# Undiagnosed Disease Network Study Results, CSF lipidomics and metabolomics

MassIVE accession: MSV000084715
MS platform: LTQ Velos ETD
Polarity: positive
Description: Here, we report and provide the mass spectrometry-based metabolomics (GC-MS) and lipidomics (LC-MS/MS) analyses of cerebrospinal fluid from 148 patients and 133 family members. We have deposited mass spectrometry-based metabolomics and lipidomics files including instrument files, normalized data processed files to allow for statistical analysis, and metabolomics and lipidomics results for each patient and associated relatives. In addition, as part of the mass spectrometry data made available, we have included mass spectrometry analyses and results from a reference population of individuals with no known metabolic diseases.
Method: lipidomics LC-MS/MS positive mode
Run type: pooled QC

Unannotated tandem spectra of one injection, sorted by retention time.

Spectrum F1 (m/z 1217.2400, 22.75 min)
430.8476 41, 485.4308 23, 555.2476 46, 573.5671 37, 600.3962 32
601.3769 30, 825.5583 49, 890.7075 27, 932.7919 26, 946.2927 23
967.2464 32, 1041.2639 31, 1054.5708 33, 1089.0989 33, 1157.1898 45
1166.8882 23, 1198.7825 60, 1199.7998 100

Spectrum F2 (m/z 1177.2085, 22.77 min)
819.1142 5, 953.0223 7, 965.9963 3, 966.9995 6, 1039.1779 2
1040.3666 8, 1041.1129 36, 1055.1246 13, 1057.1241 2, 1070.4688 2
1071.3231 8, 1129.1649 54, 1141.9423 4, 1143.1548 100, 1145.0537 12
1160.6548 4, 1161.2722 9

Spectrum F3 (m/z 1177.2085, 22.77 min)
892.0106 2, 906.1081 2, 951.9306 7, 966.0493 6, 1039.1532 9
1039.9563 51, 1052.9574 3, 1054.0900 14, 1070.0312 13, 1127.5408 16
1128.1554 32, 1141.9852 100, 1144.0697 20, 1160.1378 26

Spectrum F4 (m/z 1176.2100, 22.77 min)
817.0733 4, 877.0228 5, 905.1291 4, 950.9682 8, 965.0862 16
1039.0261 58, 1053.1770 13, 1069.0314 12, 1126.5198 7, 1127.2032 47
1139.8459 3, 1141.1187 100, 1141.9286 2, 1143.1145 12, 1159.0017 15

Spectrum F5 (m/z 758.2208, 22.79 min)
147.0658 22, 149.0450 47, 207.0324 14, 221.0845 50, 225.0429 22
239.0951 10, 266.9994 7, 281.0513 100, 285.0096 9, 299.0619 49
326.9660 13, 341.0179 72, 344.9766 12, 355.0703 41, 359.0288 37
415.0370 53, 429.0890 16, 475.0034 7

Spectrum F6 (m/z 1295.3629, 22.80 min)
281.1308 6, 341.0104 10, 342.1270 8, 355.0251 24, 356.0916 13
357.1095 4, 372.1013 4, 429.1915 32, 430.1490 11, 431.0630 8
445.0964 8, 503.0653 27, 504.4268 11, 505.1873 7, 1245.2323 5
1259.2572 13, 1260.3926 52, 1261.2765 100

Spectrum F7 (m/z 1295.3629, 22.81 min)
281.0734 7, 341.0845 12, 342.1216 3, 355.0691 34, 355.9537 5
371.1085 5, 429.1129 32, 430.1701 13, 445.1285 4, 503.1088 20
504.2341 9, 726.1632 4, 1021.2912 4, 1022.3093 4, 1038.0288 3
1243.9260 3, 1259.1846 19, 1260.2457 100

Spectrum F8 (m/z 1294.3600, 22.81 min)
281.0859 12, 325.1587 6, 341.1299 16, 355.0742 39, 371.0961 9
415.0991 5, 429.0577 46, 429.7566 4, 445.1412 11, 503.1125 44
519.2173 3, 577.0507 9, 799.3114 3, 1242.5504 5, 1243.3450 4
1256.9701 5, 1258.1661 19, 1259.2008 100

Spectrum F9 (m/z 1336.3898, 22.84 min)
460.8127 11, 757.0405 42, 872.8585 36, 891.8624 27, 1072.2393 55
1085.8738 22, 1174.2271 13, 1247.9899 100

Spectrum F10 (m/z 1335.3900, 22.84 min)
651.0653 27, 1011.0938 15, 1025.1023 10, 1085.1562 26, 1132.5928 19
1135.9736 14, 1159.1851 42, 1216.0909 8, 1217.4277 27, 1227.6110 7
1234.7004 31, 1245.2266 22, 1246.9498 100, 1247.6196 18, 1277.8481 7
1284.6064 9, 1299.5990 13

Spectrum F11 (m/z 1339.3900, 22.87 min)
429.2542 32, 821.5832 16, 892.7431 33, 893.9849 7, 939.4548 9
981.9625 22, 986.5329 21, 987.5516 6, 1178.2220 12, 1249.4495 19
1251.1198 100, 1281.0699 73

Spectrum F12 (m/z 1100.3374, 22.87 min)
429.2478 22, 430.3361 18, 503.2122 11, 504.2665 23, 747.5744 21
817.5225 35, 819.6047 11, 845.2483 44, 878.9822 33, 924.8711 15
980.3416 8, 1002.7274 9, 1004.0491 17, 1012.9639 100, 1016.7019 13
1037.9506 38, 1043.8008 14, 1058.1213 27

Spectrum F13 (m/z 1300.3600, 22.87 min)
114.1367 86, 251.9455 66, 391.9614 72, 432.4672 100, 448.8028 74
453.3128 77, 483.5872 66, 485.3370 73, 493.7810 67, 527.0331 95
551.6663 63, 582.7687 74, 603.3439 67, 647.4495 70, 727.5016 72

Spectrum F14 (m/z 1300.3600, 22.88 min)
431.1474 30, 1264.5612 100, 1265.2776 84

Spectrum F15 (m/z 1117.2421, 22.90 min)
745.2954 10, 819.0715 11, 892.0532 9, 907.2452 11, 980.2831 12
981.0895 51, 994.5300 60, 995.2464 79, 1011.2706 31, 1069.1672 100
1075.2850 15, 1083.1925 65, 1084.0060 23, 1085.1974 45, 1086.0400 9
1099.9401 30, 1101.1085 68, 1102.4407 16

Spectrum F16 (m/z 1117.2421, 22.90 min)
820.1340 6, 905.3711 13, 906.1067 14, 954.7606 8, 980.0521 23
993.0756 16, 994.0442 100, 1009.1918 7, 1010.1070 17, 1029.0023 12
1058.7762 9, 1068.0775 100, 1075.9623 7, 1077.1021 14, 1081.2803 9
1082.2288 32, 1084.1301 23, 1099.9918 89

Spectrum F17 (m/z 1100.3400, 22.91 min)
474.2221 17, 502.1769 8, 503.2917 11, 627.7601 7, 670.0357 9
744.0751 10, 747.5778 13, 771.8497 18, 849.7414 14, 859.0726 10
876.9407 11, 877.9819 30, 923.9899 10, 937.9227 12, 1008.1672 8
1012.0009 100, 1040.5105 12, 1075.0480 14

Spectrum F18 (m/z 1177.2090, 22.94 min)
281.1068 7, 509.2565 12, 868.5916 3, 877.0439 4, 967.0409 7
1041.1401 6, 1054.3256 6, 1055.1208 14, 1071.0740 20, 1089.8870 6
1127.9517 5, 1129.0446 43, 1142.2360 6, 1143.1945 17, 1145.2217 19
1151.4724 3, 1160.0964 14, 1161.1182 100

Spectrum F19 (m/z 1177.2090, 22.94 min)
509.2338 6, 610.1314 8, 892.0535 7, 965.0611 7, 966.0411 10
1039.0887 13, 1039.9675 42, 1054.1554 28, 1070.2192 27, 1089.2269 5
1127.3436 28, 1128.1158 72, 1142.1329 40, 1144.1718 33, 1145.9983 7
1157.0087 6, 1159.1234 33, 1160.0815 100

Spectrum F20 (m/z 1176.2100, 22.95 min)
831.1042 6, 951.0917 6, 965.0798 13, 1039.1071 26, 1052.9492 18
1069.2175 23, 1087.2216 4, 1087.9618 4, 1115.8792 4, 1117.8472 5
1126.2148 6, 1127.0797 50, 1140.1179 7, 1141.1801 35, 1143.2072 19
1158.0878 13, 1159.1326 100, 1160.0386 4

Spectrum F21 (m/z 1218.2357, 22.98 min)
573.3011 73, 593.3069 87, 623.3956 39, 669.1248 29, 672.1400 32
685.4952 25, 739.3406 27, 773.3850 29, 933.6826 51, 953.1459 50
969.1056 21, 1042.0247 100, 1102.9331 83, 1107.2157 36, 1130.9731 29
1169.0728 25, 1183.3728 35, 1201.2668 45

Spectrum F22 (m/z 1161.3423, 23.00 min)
340.9744 11, 355.0718 38, 356.0834 17, 357.1539 10, 361.1826 7
371.1080 6, 429.1268 22, 430.0875 38, 431.1601 21, 445.2724 7
446.1253 10, 504.1886 25, 652.7603 9, 1096.9640 9, 1111.4834 16
1112.6897 100, 1113.3817 85, 1127.3317 42

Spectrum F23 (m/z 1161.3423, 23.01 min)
281.0646 12, 282.1340 9, 325.0485 5, 355.0150 26, 356.1658 7
371.1194 5, 372.1125 5, 429.0962 27, 430.0218 16, 503.1478 17
577.3753 8, 799.8115 7, 903.3004 5, 1096.1420 7, 1110.9441 11
1112.0675 100, 1125.3467 8, 1126.2197 45

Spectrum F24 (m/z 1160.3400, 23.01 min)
251.1571 5, 267.1631 5, 281.0877 4, 341.0751 8, 355.1484 28
429.0948 46, 445.2098 4, 503.1667 13, 519.1607 4, 577.0076 9
957.6292 7, 1070.8816 6, 1092.9609 4, 1095.1503 11, 1106.9332 5
1111.1858 100, 1125.1005 30, 1131.7507 5

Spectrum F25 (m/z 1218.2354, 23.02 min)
573.2505 94, 574.2897 11, 664.0916 23, 669.8533 17, 887.4352 21
953.6041 35, 1030.6733 36, 1056.0818 17, 1069.3075 31, 1130.1741 30
1132.8663 11, 1140.3160 27, 1159.6199 87, 1160.8943 20, 1166.7362 13
1172.8922 20, 1182.1906 100, 1199.7974 16

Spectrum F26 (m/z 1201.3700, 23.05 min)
780.6664 36, 835.4810 21, 838.7156 45, 1052.6371 19, 1057.9686 25
1083.5394 66, 1089.7386 19, 1098.5038 20, 1112.5431 21, 1113.1659 100
1113.7987 20, 1139.7103 30, 1141.7021 64, 1142.8400 66, 1143.7745 24
1152.8068 37, 1153.7874 29, 1183.4569 50

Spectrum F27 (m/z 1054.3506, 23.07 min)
354.9618 6, 503.1406 11, 684.1762 7, 757.1307 24, 758.0335 15
818.1446 6, 832.0430 6, 838.1271 8, 877.9747 6, 892.0786 40
963.2147 9, 965.1302 20, 966.0912 100, 994.4986 8, 1011.5155 12
1018.5835 20, 1023.7726 13, 1036.7954 14

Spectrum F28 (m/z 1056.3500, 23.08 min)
340.9233 16, 356.0331 11, 503.1006 13, 593.2113 15, 595.9323 12
671.7963 11, 684.8550 27, 760.1469 16, 832.9028 26, 835.5494 17
879.9634 14, 893.8316 40, 967.9860 100, 968.7246 11, 996.6545 31
997.4073 11, 1012.5370 14, 1037.6869 49

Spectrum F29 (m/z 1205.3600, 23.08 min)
601.3318 26, 772.5941 54, 939.8628 19, 1042.4229 30, 1043.1337 17
1101.4507 15, 1117.5148 21, 1120.7305 18, 1131.3400 22, 1145.7697 22
1146.5494 24, 1147.7632 100, 1150.5925 20, 1160.9167 14, 1177.0543 16
1186.9128 50, 1187.9789 88, 1189.1827 31

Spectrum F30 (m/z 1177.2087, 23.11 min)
391.1567 14, 835.8145 25, 928.0950 18, 951.8528 22, 1041.5308 17
1054.6641 75, 1055.3906 29, 1070.2181 48, 1071.2966 84, 1089.7671 21
1090.7278 39, 1092.9551 17, 1097.5203 39, 1119.8650 51, 1128.4546 49
1129.1847 100, 1143.2384 85, 1160.6223 46

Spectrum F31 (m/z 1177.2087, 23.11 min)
687.1184 9, 752.5482 6, 876.5767 6, 951.9225 9, 960.5782 6
965.9508 7, 1000.7509 8, 1008.4507 13, 1053.9611 9, 1070.1068 15
1091.5559 100, 1092.6447 41, 1117.7946 7, 1118.9397 16, 1127.9698 24
1140.6189 6, 1149.1863 6, 1160.1393 20

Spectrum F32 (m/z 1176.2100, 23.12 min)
643.4399 2, 891.4518 3, 1013.9752 3, 1039.0812 3, 1069.1904 3
1088.0056 4, 1090.5538 100, 1091.5461 45, 1117.7115 2, 1118.6986 3
1126.7109 2, 1138.1581 2, 1141.3680 4, 1157.5825 3, 1159.0128 5
1176.2045 15

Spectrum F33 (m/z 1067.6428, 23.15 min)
787.3341 18, 843.3937 86, 899.4564 100, 955.5189 92, 1011.5784 17

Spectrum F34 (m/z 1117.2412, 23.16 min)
907.1525 22, 920.9863 10, 981.0556 36, 994.4668 16, 995.2173 45
1009.4366 13, 1010.4821 40, 1011.1653 100, 1028.2438 10, 1029.8932 15
1060.6926 14, 1069.1550 80, 1082.3422 16, 1083.1627 87, 1085.0425 24
1099.7343 14, 1100.5710 23, 1101.1980 57

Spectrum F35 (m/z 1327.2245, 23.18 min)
905.9700 3, 1100.2296 4, 1101.0641 9, 1114.2240 4, 1115.1479 3
1188.8821 49, 1189.5786 3, 1202.3949 4, 1203.1376 14, 1204.9355 24
1220.9785 24, 1221.8091 3, 1222.4863 3, 1275.7007 4, 1277.0067 100
1291.9155 7, 1292.5334 6, 1293.1633 55

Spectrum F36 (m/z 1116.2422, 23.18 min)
771.7202 7, 906.1571 15, 954.8777 9, 980.0692 25, 994.1171 40
1009.1238 18, 1010.2132 100, 1029.0096 14, 1032.7240 12, 1058.7582 10
1068.0940 57, 1068.7137 9, 1074.8265 12, 1080.3950 8, 1082.0940 76
1084.1947 34, 1098.9548 17, 1100.0851 53

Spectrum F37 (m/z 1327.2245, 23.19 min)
965.8409 5, 1099.0651 4, 1099.9397 9, 1112.9264 6, 1114.0961 10
1165.5159 5, 1187.0870 6, 1187.9994 50, 1202.1361 17, 1203.4608 12
1204.0703 17, 1218.9792 7, 1220.0232 18, 1268.1583 5, 1275.9833 100
1276.8850 6, 1291.4634 8, 1292.1293 63

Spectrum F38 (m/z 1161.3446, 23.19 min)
355.1169 25, 561.2150 31, 578.1420 23, 741.8391 31, 782.1335 31
815.1188 39, 833.8768 39, 838.7092 25, 905.7446 79, 1013.1224 27
1074.1438 59, 1077.4183 85, 1103.1859 25, 1113.0831 100, 1126.2567 57
1144.0421 43, 1144.9172 26, 1156.4027 30

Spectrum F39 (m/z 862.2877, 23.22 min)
207.0072 7, 223.0021 3, 237.0587 100, 281.0296 3, 311.0273 16
340.9778 4, 355.0190 10, 371.0640 12, 385.0628 7, 429.0246 5
445.0770 8, 459.1096 6, 519.1462 3, 533.1001 6, 607.1234 5
681.1472 3, 802.6247 13, 803.6226 7

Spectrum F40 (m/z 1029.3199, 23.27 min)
163.0606 6, 207.0687 4, 223.0642 5, 237.0795 100, 238.0802 38
239.0760 23, 240.0778 4, 311.0981 5, 312.1000 2

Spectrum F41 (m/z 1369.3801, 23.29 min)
281.0365 6, 341.0401 13, 355.1560 41, 356.2421 8, 357.0427 14
371.1388 10, 429.1293 46, 430.1304 26, 431.0746 16, 503.2143 22
504.2121 7, 505.1635 8, 520.1384 6, 1319.0229 11, 1332.9753 12
1333.9509 26, 1334.7896 35, 1335.4413 100

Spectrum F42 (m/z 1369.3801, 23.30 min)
281.0366 6, 324.9047 6, 327.0289 7, 340.9999 12, 342.1001 4
355.0222 42, 355.9675 21, 415.1818 9, 429.0827 47, 430.1072 16
445.1467 9, 446.1161 6, 503.0459 19, 504.1305 11, 1318.1853 8
1332.4917 14, 1333.3948 42, 1334.1525 100

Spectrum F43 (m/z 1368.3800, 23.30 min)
281.0865 11, 299.1943 5, 324.9775 7, 341.0825 25, 355.0698 82
369.1489 5, 371.2739 8, 429.0882 87, 445.1313 23, 503.1306 68
519.2261 4, 577.1665 16, 1094.7130 6, 1316.7684 10, 1317.4150 8
1331.7036 26, 1332.7748 100, 1333.4747 88

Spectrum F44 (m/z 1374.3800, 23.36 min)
106.9731 97, 115.8635 77, 130.9190 77, 144.1723 93, 197.0045 82
284.0009 91, 473.3869 86, 498.1052 83, 611.8604 76, 645.9874 100
755.4805 83, 827.5533 90, 913.6183 70, 983.6246 88, 1091.3665 93
1123.3269 94

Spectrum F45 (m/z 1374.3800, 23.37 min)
355.8491 27, 357.1324 27, 429.2153 32, 1338.5942 44, 1339.2777 100

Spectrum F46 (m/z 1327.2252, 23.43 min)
1101.1615 30, 1114.1133 9, 1115.2771 22, 1188.3079 9, 1189.1581 82
1203.1571 22, 1204.3257 23, 1205.2646 89, 1209.9861 6, 1219.1218 6
1220.0654 15, 1221.0557 100, 1221.9008 7, 1275.9323 7, 1277.2084 86
1285.5233 9, 1293.2031 82, 1293.9000 16

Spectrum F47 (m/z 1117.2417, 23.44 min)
446.2790 25, 773.5169 36, 774.6937 44, 837.7194 24, 892.1349 23
981.1205 100, 995.0195 32, 1011.3117 21, 1029.0306 31, 1030.0146 24
1069.5375 89, 1074.9266 34, 1075.9744 38, 1083.3723 59, 1084.9768 36
1090.2004 46, 1099.9866 54, 1101.2513 38

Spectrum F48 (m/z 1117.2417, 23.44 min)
773.5281 67, 894.5213 30, 980.2375 99, 999.6874 26, 1010.2566 27
1029.0640 86, 1035.8778 27, 1056.9546 30, 1068.0719 100, 1068.7550 27
1070.5718 40, 1075.1737 74, 1075.8878 45, 1076.8500 40, 1082.0242 81
1084.2091 39, 1088.8597 95, 1098.7883 29

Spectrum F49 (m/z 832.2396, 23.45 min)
147.0658 13, 149.0449 26, 207.0325 8, 221.0845 50, 225.0431 14
239.0951 11, 266.9992 13, 281.0512 53, 285.0097 17, 299.0619 24
326.9662 7, 341.0179 30, 344.9769 6, 355.0703 100, 359.0286 15
400.9850 15, 415.0370 24, 429.0885 6

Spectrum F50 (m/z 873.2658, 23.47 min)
532.5651 30, 655.3788 42, 702.7851 23, 711.8667 33, 748.8500 30
781.5796 100, 812.8304 73, 813.7111 54, 814.6080 81, 815.8715 17
826.8615 44, 838.7670 85, 846.7911 35, 854.8993 80, 855.7755 69
856.7040 55, 858.9387 34, 864.8665 56

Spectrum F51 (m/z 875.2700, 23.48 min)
223.0694 11, 354.9098 25, 503.1646 17, 504.2590 20, 552.3477 47
553.5562 20, 591.2830 21, 631.4229 16, 692.6006 28, 695.1238 21
784.4257 18, 806.6086 25, 815.5807 100, 816.9823 18, 839.4993 34
857.4450 36, 858.4873 10, 860.5475 27

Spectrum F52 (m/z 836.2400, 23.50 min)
268.9594 7, 281.0643 17, 282.1465 12, 283.0066 18, 285.0685 6
355.0607 50, 356.0401 49, 357.0428 100, 358.0169 37, 359.0207 31
430.2497 6, 431.0324 15, 432.1528 7, 433.0382 6, 505.1218 18
506.0569 11, 507.0748 12, 819.0117 17

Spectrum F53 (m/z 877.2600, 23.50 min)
356.0532 45, 461.0428 30, 475.0134 22, 476.1159 15, 541.0920 17
755.8421 17, 788.9495 100, 790.1339 25, 791.6365 17, 817.3942 34
818.5693 19, 822.7770 19, 850.5876 24, 851.6411 16, 854.9160 18
858.7615 20, 859.8691 35, 860.6973 21

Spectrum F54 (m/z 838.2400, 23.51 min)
281.0063 6, 283.0061 12, 284.0497 7, 355.1099 14, 356.0903 20
357.1099 56, 358.0659 39, 359.0547 40, 360.0536 12, 361.0472 6
433.0941 7, 506.1270 6, 507.1268 11, 508.1346 5, 778.6511 29
779.6429 11, 821.2180 8, 838.2465 100

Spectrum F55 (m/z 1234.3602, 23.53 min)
264.9906 3, 281.1494 3, 282.1505 8, 326.1308 5, 355.1002 19
356.1953 14, 429.1646 22, 430.1031 13, 445.3174 5, 503.0995 15
504.2068 13, 725.0906 4, 1176.3071 3, 1184.0398 3, 1185.2378 19
1186.2415 100, 1200.1481 23, 1200.7793 6

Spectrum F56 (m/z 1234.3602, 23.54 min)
281.1266 18, 340.9809 10, 355.0676 34, 371.1030 6, 429.1477 50
429.9727 6, 444.9946 13, 503.0469 26, 577.0338 8, 815.3730 5
946.5649 4, 1091.7673 5, 1169.3855 5, 1183.0873 5, 1184.2407 43
1185.2174 100, 1199.3275 19, 1216.7250 5

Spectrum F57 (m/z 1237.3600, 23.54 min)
280.9654 14, 341.0370 11, 355.1321 30, 356.2020 19, 357.0859 13
429.0495 23, 430.1227 28, 431.0983 20, 504.1095 19, 505.1088 6
653.0689 6, 964.9675 7, 1171.4456 8, 1172.0688 6, 1185.9851 6
1187.3436 67, 1188.3447 100, 1202.2091 45

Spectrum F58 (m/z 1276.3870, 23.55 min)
590.1124 6, 608.1775 10, 833.9323 7, 967.0185 21, 1081.4309 7
1103.1110 8, 1133.7871 9, 1172.8451 9, 1187.2279 5, 1188.1841 10
1189.1080 100, 1189.7572 6, 1219.8687 12, 1224.0255 9, 1226.7047 7
1241.1633 10, 1258.9042 9, 1259.9479 8

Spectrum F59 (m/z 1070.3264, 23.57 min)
267.0286 6, 324.9447 4, 341.1404 14, 355.0625 21, 371.1195 27
415.1694 4, 429.1377 17, 445.0760 30, 503.1318 3, 519.0438 5
592.9904 4, 727.5613 10, 957.7277 5, 958.5751 8, 1012.8043 6
1013.6102 46, 1014.6336 100, 1034.4768 4

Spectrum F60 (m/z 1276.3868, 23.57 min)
330.9557 16, 633.2947 41, 942.8134 37, 951.6100 20, 996.1088 36
1089.8807 22, 1090.7329 16, 1100.1799 29, 1113.1395 18, 1114.3323 27
1176.3837 34, 1186.1436 15, 1187.0211 69, 1188.1954 100, 1190.5546 37
1195.3074 24, 1217.0583 72, 1218.8203 55

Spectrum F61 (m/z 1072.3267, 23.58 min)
341.0711 9, 342.0521 3, 355.1649 9, 356.1975 3, 357.1996 3
371.1632 7, 372.1178 6, 429.2124 6, 445.1200 7, 446.2623 4
447.1873 4, 464.5666 3, 519.5007 3, 727.5129 100, 728.6290 4
1016.5370 3, 1040.9785 3, 1055.3735 3

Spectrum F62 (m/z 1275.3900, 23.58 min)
599.2878 10, 631.2802 6, 743.0552 6, 811.7865 12, 890.9335 14
1010.9564 5, 1025.1187 15, 1039.1925 6, 1099.1327 8, 1113.0201 14
1185.1938 5, 1187.0917 100, 1215.2793 5, 1217.1676 11, 1222.3314 7
1240.1991 6, 1256.6644 5, 1258.1093 7

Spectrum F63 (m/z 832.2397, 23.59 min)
147.0657 12, 149.0449 26, 207.0323 7, 221.0844 54, 225.0431 14
239.0950 11, 266.9991 13, 281.0512 54, 285.0097 17, 299.0618 26
326.9657 7, 341.0179 30, 344.9766 6, 355.0702 100, 359.0286 14
400.9849 14, 415.0371 22, 429.0883 6

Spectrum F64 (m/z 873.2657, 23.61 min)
268.2016 20, 542.5716 29, 624.8268 43, 654.2841 20, 702.5928 51
710.5051 97, 740.2626 37, 797.7509 53, 812.6993 23, 813.5327 66
817.5920 40, 829.6570 25, 832.9134 55, 837.5297 46, 841.6769 43
854.8387 40, 855.7057 59, 856.5754 100

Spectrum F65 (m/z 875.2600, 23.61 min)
433.4940 23, 541.7874 58, 553.4131 22, 603.5649 52, 620.1799 51
631.3438 35, 750.5074 49, 757.1930 61, 761.2534 65, 795.6036 33
815.7730 41, 838.3632 52, 840.4725 29, 841.6964 48, 846.9626 35
859.2921 30, 862.8182 100

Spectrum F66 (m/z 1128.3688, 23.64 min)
282.0072 100, 355.0930 42, 355.9374 87, 757.4368 94, 758.7623 51
831.1702 49, 907.2894 83, 953.1295 76, 1038.4149 84, 1041.0920 84
1044.7069 89, 1069.4747 75, 1079.0123 56, 1093.5875 83, 1094.2914 46
1110.9968 94, 1112.3339 62, 1114.7926 88

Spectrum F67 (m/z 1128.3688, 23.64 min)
281.1239 25, 355.0240 36, 429.0528 21, 517.1907 31, 817.7952 28
844.5751 19, 848.3614 24, 906.0386 23, 965.9949 31, 966.9150 20
1040.1089 61, 1043.4420 24, 1053.6964 21, 1092.7013 68, 1109.6373 23
1110.8918 100, 1111.9182 22, 1113.4998 25

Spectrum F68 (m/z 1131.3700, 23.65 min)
400.4777 29, 401.9324 29, 445.0822 30, 446.9979 27, 649.5288 23
777.1103 54, 818.7737 37, 820.9003 23, 850.8849 47, 876.9371 25
969.1169 56, 1043.9397 79, 1071.4929 100, 1095.6617 23, 1103.6932 43
1113.3353 31, 1114.2676 59, 1114.9246 83

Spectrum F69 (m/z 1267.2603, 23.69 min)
1041.0569 7, 1053.4564 6, 1055.1349 16, 1128.3566 15, 1129.2142 28
1143.1989 15, 1145.3120 4, 1160.0948 5, 1161.1538 26, 1190.3672 4
1216.1426 21, 1217.2108 100, 1223.8420 4, 1231.2949 6, 1233.0687 66
1233.7333 13, 1235.4138 5, 1252.0779 5

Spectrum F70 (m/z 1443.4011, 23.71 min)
325.0872 14, 341.0263 7, 341.9499 7, 355.0814 40, 356.1126 16
357.0597 9, 370.9385 11, 429.0710 54, 430.0208 10, 431.1877 14
503.1144 17, 504.2089 10, 577.1782 7, 1187.0057 7, 1392.9703 9
1406.9429 12, 1407.8195 26, 1409.1119 100

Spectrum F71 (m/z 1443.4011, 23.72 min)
341.1341 12, 345.9961 5, 355.1116 53, 356.1758 15, 358.8051 7
371.1281 6, 372.1231 5, 429.0972 62, 430.1102 42, 445.1029 8
503.0843 33, 504.1762 13, 577.1620 7, 1390.1313 5, 1392.1317 16
1405.8541 16, 1407.4113 67, 1408.2876 100

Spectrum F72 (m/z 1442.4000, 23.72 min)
324.9947 12, 341.0443 22, 355.0576 46, 359.0683 8, 371.2177 5
429.1167 65, 445.0900 4, 503.1701 21, 519.1287 5, 577.2433 3
651.1342 4, 947.3293 5, 1111.3300 3, 1169.4070 4, 1390.8180 4
1405.6230 27, 1406.5104 18, 1407.2849 100

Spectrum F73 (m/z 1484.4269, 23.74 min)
763.4808 27, 786.3766 57, 1270.2312 36, 1320.9320 44, 1321.8545 32
1323.9200 69, 1418.1333 40, 1426.0514 100, 1431.9301 92, 1449.3363 45
1469.0764 53

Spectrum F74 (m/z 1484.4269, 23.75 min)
800.5052 56, 811.9889 48, 1334.3124 14, 1341.7202 100, 1343.0508 87
1358.8838 37, 1395.1259 29, 1398.6506 47, 1416.9513 59, 1451.9941 60
1467.1748 18
